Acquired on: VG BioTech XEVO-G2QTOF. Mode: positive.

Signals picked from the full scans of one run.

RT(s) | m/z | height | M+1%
426 | 975.536 | 3.6e2 | -
426 | 170.092 | 3.0e2 | -
426 | 467.245 | 3.0e2 | -
426 | 149.134 | 1.3e2 | -
427 | 449.239 | 6.4e2 | 19
427 | 267.636 | 2.8e2 | -
427 | 155.084 | 2.7e2 | -
427 | 976.558 | 2.7e2 | -
427 | 151.076 | 2.5e2 | -
427 | 511.264 | 2.5e2 | -
427 | 284.613 | 1.3e2 | -
427 | 531.320 | 1.2e2 | -
430 | 417.239 | 3.5e2 | 43
430 | 502.284 | 2.2e2 | -
430 | 486.256 | 2.0e2 | -
430 | 530.328 | 1.9e2 | -
430 | 489.306 | 1.4e2 | -
431 | 527.228 | 5.8e2 | -
431 | 454.286 | 1.6e2 | -
431 | 142.123 | 1.5e2 | -
432 | 142.120 | 1.6e2 | -
432 | 447.212 | 1.4e2 | -
432 | 504.303 | 1.4e2 | -
432 | 130.963 | 1.2e2 | -
432 | 111.521 | 2.2e2 | -
432 | 516.328 | 1.6e2 | -
433 | 295.209 | 7.1e2 | 24
433 | 512.304 | 4.1e2 | -
434 | 487.283 | 6.9e2 | -
434 | 281.156 | 3.8e2 | -
434 | 483.236 | 1.7e2 | -
434 | 190.958 | 1.5e2 | -
435 | 224.165 | 3.5e2 | -
435 | 130.967 | 2.3e2 | -
435 | 539.313 | 1.3e2 | -
437 | 490.315 | 3.7e2 | -
437 | 469.263 | 2.8e2 | -
438 | 405.285 | 2.0e2 | -
438 | 130.003 | 1.7e2 | -
438 | 472.298 | 1.2e2 | -
439 | 483.314 | 3.2e2 | -
439 | 184.985 | 2.0e2 | -
439 | 441.298 | 1.9e2 | -
439 | 731.371 | 1.8e2 | -
439 | 500.301 | 1.6e2 | -
439 | 125.096 | 1.6e2 | -
439 | 297.220 | 2.6e2 | -
439 | 434.228 | 1.9e2 | -
439 | 511.255 | 1.7e2 | -
439 | 147.929 | 1.6e2 | -
439 | 158.002 | 5.4e2 | -
439 | 490.323 | 1.8e2 | -
439 | 143.039 | 1.7e2 | -
439 | 467.242 | 1.7e2 | -
439 | 423.277 | 1.7e2 | -
440 | 731.382 | 2.4e2 | 30
440 | 139.988 | 2.2e2 | -
440 | 515.307 | 1.9e2 | -
440 | 153.127 | 1.5e2 | -
440 | 509.247 | 1.4e2 | -
440 | 504.285 | 1.3e2 | -
440 | 485.255 | 1.9e2 | -
440 | 411.332 | 1.9e2 | -
440 | 142.120 | 1.8e2 | -
440 | 537.189 | 2.1e2 | -
440 | 530.309 | 1.5e2 | -
440 | 624.284 | 1.4e2 | -
440 | 283.168 | 7.6e2 | -
440 | 486.284 | 6.3e2 | 31
440 | 507.209 | 4.4e2 | -
440 | 487.273 | 3.1e2 | -
440 | 228.268 | 2.1e2 | -
440 | 90.507 | 2.1e2 | -
440 | 449.226 | 1.4e2 | -
440 | 295.198 | 1.3e2 | -
440 | 523.203 | 1.3e2 | -
441 | 509.238 | 1.7e2 | -
441 | 112.518 | 1.5e2 | -
441 | 156.989 | 1.6e2 | -
441 | 469.253 | 3.5e2 | -
441 | 90.504 | 2.8e2 | -
441 | 130.967 | 2.6e2 | -
441 | 537.180 | 2.2e2 | -
441 | 488.295 | 2.1e2 | -
441 | 253.216 | 2.1e2 | -
441 | 499.231 | 7.1e2 | 31
441 | 230.247 | 5.8e2 | -
441 | 224.162 | 3.9e2 | -
441 | 544.272 | 1.8e2 | -
441 | 186.956 | 1.6e2 | -
442 | 151.033 | 1.6e2 | -
442 | 293.246 | 3.9e2 | -
442 | 130.003 | 2.4e2 | -
442 | 153.129 | 2.1e2 | -
442 | 285.180 | 1.9e2 | -
442 | 188.955 | 1.5e2 | -
443 | 417.240 | 4.7e2 | -
443 | 469.259 | 2.4e2 | -
443 | 269.185 | 1.5e2 | -
444 | 472.283 | 5.1e2 | -
444 | 285.610 | 4.9e2 | -
444 | 941.545 | 4.0e2 | -
444 | 487.263 | 3.3e2 | -
444 | 275.626 | 2.8e2 | -
444 | 517.743 | 2.2e2 | -
444 | 305.124 | 1.9e2 | -
444 | 143.069 | 1.7e2 | -
444 | 269.201 | 1.6e2 | -
444 | 525.226 | 1.6e2 | -
444 | 171.101 | 1.4e2 | -
446 | 959.557 | 3.2e2 | -
446 | 504.297 | 2.8e2 | -
446 | 424.295 | 2.6e2 | -
446 | 365.134 | 1.5e2 | -
446 | 535.230 | 1.4e2 | -
447 | 958.574 | 6.1e2 | -
447 | 516.325 | 5.3e2 | -
447 | 517.222 | 1.3e2 | -
448 | 266.159 | 2.0e2 | -
448 | 519.247 | 3.0e2 | -
448 | 90.505 | 2.9e2 | -
449 | 516.333 | 5.7e2 | 31
449 | 624.284 | 1.3e2 | -
449 | 139.985 | 3.4e2 | -
449 | 517.328 | 2.3e2 | 38
449 | 178.055 | 2.1e2 | -
449 | 510.233 | 2.1e2 | -
449 | 436.248 | 2.0e2 | -
449 | 225.178 | 1.5e2 | -
449 | 269.213 | 1.4e2 | -
449 | 121.064 | 2.3e2 | -
449 | 223.989 | 1.5e2 | -
449 | 423.290 | 4.6e2 | -
449 | 295.223 | 1.7e2 | -
449 | 538.263 | 1.5e2 | -
450 | 519.239 | 4.0e2 | -
450 | 432.241 | 2.1e2 | -
450 | 223.986 | 2.1e2 | -
450 | 501.234 | 1.3e2 | -
450 | 387.179 | 4.9e2 | -
450 | 184.984 | 3.7e2 | -
450 | 153.126 | 3.2e2 | -
450 | 1004.557 | 2.6e2 | -
450 | 113.016 | 2.1e2 | -
450 | 425.139 | 1.9e2 | -
450 | 1004.315 | 1.8e2 | -
450 | 143.035 | 1.4e2 | -
450 | 441.300 | 4.1e2 | -
450 | 224.171 | 1.8e2 | -
450 | 94.045 | 1.7e2 | -
450 | 188.958 | 1.5e2 | -
450 | 190.957 | 1.5e2 | -
451 | 163.038 | 2.1e2 | -
451 | 111.520 | 2.5e2 | -
451 | 509.228 | 2.4e2 | -
451 | 405.277 | 2.2e2 | -
451 | 171.146 | 1.4e2 | -
451 | 158.116 | 1.3e2 | -
451 | 139.984 | 2.9e2 | -
452 | 325.181 | 1.7e2 | -
452 | 154.991 | 1.5e2 | -
452 | 469.262 | 1.9e2 | -
452 | 454.260 | 1.6e2 | -
453 | 102.013 | 1.7e2 | -
453 | 131.533 | 1.6e2 | -
453 | 514.328 | 1.4e2 | -
453 | 158.963 | 4.0e2 | -
453 | 153.126 | 2.6e2 | -
453 | 437.273 | 2.1e2 | -
455 | 496.274 | 8.9e2 | -
455 | 560.354 | 1.5e2 | -
455 | 186.977 | 1.4e2 | -
455 | 327.630 | 1.3e2 | -
455 | 479.264 | 4.2e2 | 26
455 | 514.308 | 2.7e2 | -
455 | 507.210 | 1.9e2 | -
455 | 479.242 | 1.7e2 | -
455 | 253.213 | 1.6e2 | -
455 | 486.300 | 1.4e2 | -
455 | 269.189 | 1.4e2 | -
456 | 717.381 | 3.5e2 | -
456 | 1003.317 | 2.5e2 | -
456 | 553.229 | 2.2e2 | -
456 | 130.967 | 1.5e2 | -
456 | 531.317 | 2.0e2 | -
456 | 143.041 | 1.7e2 | -
456 | 169.087 | 4.0e2 | -
456 | 327.129 | 2.6e2 | -
456 | 306.612 | 2.4e2 | -
456 | 163.042 | 1.7e2 | -
457 | 90.505 | 2.8e2 | -
457 | 295.228 | 2.0e2 | -
457 | 184.989 | 1.8e2 | -
457 | 169.976 | 1.6e2 | -
457 | 141.984 | 1.5e2 | -
457 | 531.307 | 1.4e2 | -
457 | 186.954 | 1.3e2 | -
457 | 148.058 | 1.2e2 | -
457 | 453.275 | 3.6e2 | -
457 | 128.950 | 1.3e2 | -
457 | 553.240 | 4.0e2 | 58
457 | 718.382 | 1.7e2 | -
457 | 269.210 | 1.5e2 | -
458 | 130.008 | 2.9e2 | -
458 | 306.617 | 2.0e2 | -
458 | 1003.816 | 1.8e2 | -
458 | 478.260 | 1.4e2 | -
458 | 436.250 | 4.9e2 | -
458 | 147.932 | 2.2e2 | -
458 | 503.257 | 1.3e2 | -
459 | 517.332 | 3.4e2 | -
459 | 510.231 | 2.8e2 | -
459 | 153.128 | 2.0e2 | -
459 | 312.204 | 2.1e2 | -
459 | 269.192 | 1.5e2 | -
459 | 102.012 | 1.3e2 | -
460 | 502.316 | 3.0e2 | -
460 | 156.991 | 2.1e2 | -
460 | 279.171 | 1.6e2 | -
460 | 309.199 | 1.3e2 | -
460 | 142.119 | 1.3e2 | -
460 | 417.249 | 6.7e2 | -
460 | 158.003 | 6.0e2 | -
460 | 418.239 | 2.3e2 | -
460 | 454.271 | 1.8e2 | -
461 | 453.259 | 7.9e2 | -
461 | 311.199 | 6.8e2 | -
461 | 511.230 | 3.6e2 | -
461 | 293.190 | 3.0e2 | 16
461 | 266.159 | 1.7e2 | -
461 | 178.989 | 1.5e2 | -
461 | 197.158 | 1.5e2 | -
461 | 1004.074 | 1.4e2 | -
461 | 1004.323 | 1.4e2 | -
461 | 265.157 | 4.0e2 | -
461 | 1003.837 | 1.9e2 | -
461 | 190.957 | 1.6e2 | -
461 | 490.315 | 1.4e2 | -
461 | 158.983 | 1.3e2 | -
461 | 130.965 | 1.2e2 | -
462 | 469.265 | 6.7e2 | -
462 | 433.239 | 3.1e2 | -
462 | 1004.048 | 1.3e2 | -
464 | 172.169 | 8.9e2 | -
464 | 1003.568 | 4.0e2 | -
464 | 454.263 | 3.3e2 | -
464 | 139.986 | 3.2e2 | -
464 | 471.275 | 5.9e2 | 38
464 | 139.988 | 2.9e2 | -
464 | 113.103 | 1.7e2 | -
464 | 295.222 | 1.7e2 | -
464 | 802.858 | 1.4e2 | -
464 | 182.961 | 1.3e2 | -
464 | 293.195 | 1.3e2 | -
464 | 511.204 | 3.0e2 | -
464 | 514.318 | 1.5e2 | -
465 | 267.177 | 8.7e2 | -
465 | 94.045 | 1.5e2 | -
465 | 435.259 | 6.4e2 | -
465 | 199.164 | 1.5e2 | -
465 | 269.208 | 1.5e2 | -
465 | 297.241 | 1.3e2 | -
465 | 803.049 | 2.4e2 | -
465 | 128.107 | 1.4e2 | -
465 | 516.336 | 4.5e2 | -
465 | 509.214 | 2.0e2 | -
465 | 91.503 | 1.3e2 | -
466 | 169.973 | 1.5e2 | -
467 | 469.257 | 7.3e2 | -
467 | 434.234 | 3.3e2 | -
467 | 224.164 | 5.2e2 | -
467 | 265.157 | 2.8e2 | -
467 | 269.213 | 1.9e2 | -
467 | 130.009 | 1.8e2 | -
467 | 526.234 | 1.2e2 | -
467 | 471.271 | 3.1e2 | -
467 | 130.050 | 1.9e2 | -
467 | 181.158 | 1.8e2 | -
467 | 143.038 | 1.7e2 | -
468 | 158.962 | 3.6e2 | -
468 | 470.263 | 2.8e2 | -
468 | 113.017 | 2.2e2 | -
468 | 139.987 | 2.9e2 | -
468 | 142.121 | 2.5e2 | -
468 | 606.276 | 1.4e2 | -
468 | 169.084 | 2.8e2 | -
468 | 268.173 | 1.5e2 | -
468 | 269.204 | 1.3e2 | -
469 | 251.201 | 2.5e2 | -
469 | 454.273 | 1.6e2 | -
469 | 1003.805 | 1.8e2 | -
470 | 111.522 | 2.5e2 | -
470 | 269.218 | 1.5e2 | -
470 | 130.006 | 2.9e2 | -
470 | 281.244 | 1.4e2 | -
470 | 532.336 | 1.2e2 | -
471 | 1003.565 | 2.5e2 | -
471 | 1003.824 | 2.4e2 | -
471 | 112.517 | 2.2e2 | -
471 | 149.929 | 1.4e2 | -
471 | 151.033 | 1.3e2 | -
471 | 281.249 | 1.9e2 | -
471 | 199.174 | 1.4e2 | -
471 | 213.181 | 1.4e2 | -
472 | 171.991 | 1.8e2 | -
472 | 163.036 | 1.5e2 | -
472 | 102.012 | 1.3e2 | -
473 | 415.225 | 5.8e2 | -
473 | 295.230 | 1.8e2 | -
473 | 407.293 | 1.8e2 | -
473 | 113.018 | 1.6e2 | -
473 | 805.565 | 1.3e2 | -
474 | 188.958 | 1.6e2 | -
474 | 156.987 | 1.4e2 | -
474 | 532.325 | 3.4e2 | -
474 | 141.981 | 2.6e2 | -
474 | 140.994 | 1.7e2 | -
474 | 225.165 | 1.4e2 | -
475 | 525.223 | 5.3e2 | 43
475 | 283.603 | 1.6e2 | -
475 | 143.041 | 1.3e2 | -
475 | 416.227 | 1.2e2 | -
475 | 147.931 | 2.1e2 | -
475 | 190.959 | 1.8e2 | -
475 | 295.205 | 2.7e2 | -
475 | 139.984 | 2.2e2 | -
475 | 345.205 | 1.9e2 | -
475 | 110.016 | 1.6e2 | -
476 | 266.630 | 1.3e2 | -
477 | 123.079 | 8.0e2 | -
477 | 986.599 | 7.4e2 | 36
477 | 268.181 | 5.1e2 | -
477 | 279.151 | 3.5e2 | -
477 | 155.081 | 2.1e2 | -
477 | 982.491 | 2.1e2 | -
477 | 972.589 | 2.0e2 | -
477 | 541.324 | 1.3e2 | -
478 | 296.121 | 8.1e2 | 36
478 | 125.095 | 8.0e2 | -
478 | 417.245 | 6.2e2 | -
478 | 510.241 | 6.0e2 | 35
478 | 275.607 | 6.0e2 | 32
478 | 510.227 | 4.9e2 | -
478 | 963.527 | 3.7e2 | -
478 | 514.319 | 3.6e2 | -
478 | 155.086 | 2.3e2 | -
478 | 1002.596 | 2.2e2 | -
478 | 259.135 | 1.9e2 | -
478 | 169.978 | 1.7e2 | -
478 | 987.633 | 1.2e2 | -
479 | 123.081 | 4.7e2 | -
479 | 186.958 | 1.8e2 | -
479 | 618.328 | 1.3e2 | -
479 | 156.992 | 1.3e2 | -
479 | 572.357 | 1.3e2 | -
482 | 437.274 | 3.7e2 | -
482 | 437.261 | 2.5e2 | -
482 | 502.318 | 2.2e2 | -
482 | 113.014 | 1.4e2 | -
482 | 90.506 | 3.5e2 | -
482 | 435.245 | 1.8e2 | -
482 | 472.312 | 1.8e2 | -
482 | 517.354 | 1.4e2 | -
482 | 624.272 | 1.3e2 | -
483 | 495.248 | 2.1e2 | -
483 | 455.268 | 1.7e2 | -
483 | 251.200 | 1.3e2 | -
483 | 454.278 | 1.6e2 | -
483 | 433.240 | 1.6e2 | -
483 | 91.503 | 1.4e2 | -
483 | 517.334 | 3.5e2 | -
483 | 496.273 | 1.6e2 | -
483 | 224.165 | 3.6e2 | -
483 | 497.263 | 3.0e2 | -
483 | 112.517 | 1.5e2 | -
483 | 223.990 | 1.4e2 | -
484 | 184.981 | 2.3e2 | -
484 | 102.011 | 1.3e2 | -
484 | 1007.081 | 1.2e2 | -
484 | 295.227 | 3.6e2 | -
484 | 451.258 | 1.5e2 | -
484 | 153.126 | 1.4e2 | -
484 | 158.961 | 3.4e2 | -
484 | 453.265 | 5.7e2 | -
484 | 184.985 | 5.1e2 | -
484 | 281.246 | 2.7e2 | -
484 | 186.981 | 1.8e2 | -
484 | 163.039 | 1.7e2 | -
485 | 128.106 | 2.0e2 | -
485 | 497.276 | 1.7e2 | -
485 | 188.957 | 1.5e2 | -
485 | 177.053 | 1.3e2 | -
485 | 156.994 | 1.3e2 | -
485 | 113.016 | 1.6e2 | -
485 | 139.988 | 3.0e2 | -
485 | 213.184 | 1.8e2 | -
485 | 91.502 | 1.7e2 | -
485 | 140.992 | 1.2e2 | -
485 | 158.002 | 4.4e2 | -
485 | 94.045 | 1.6e2 | -
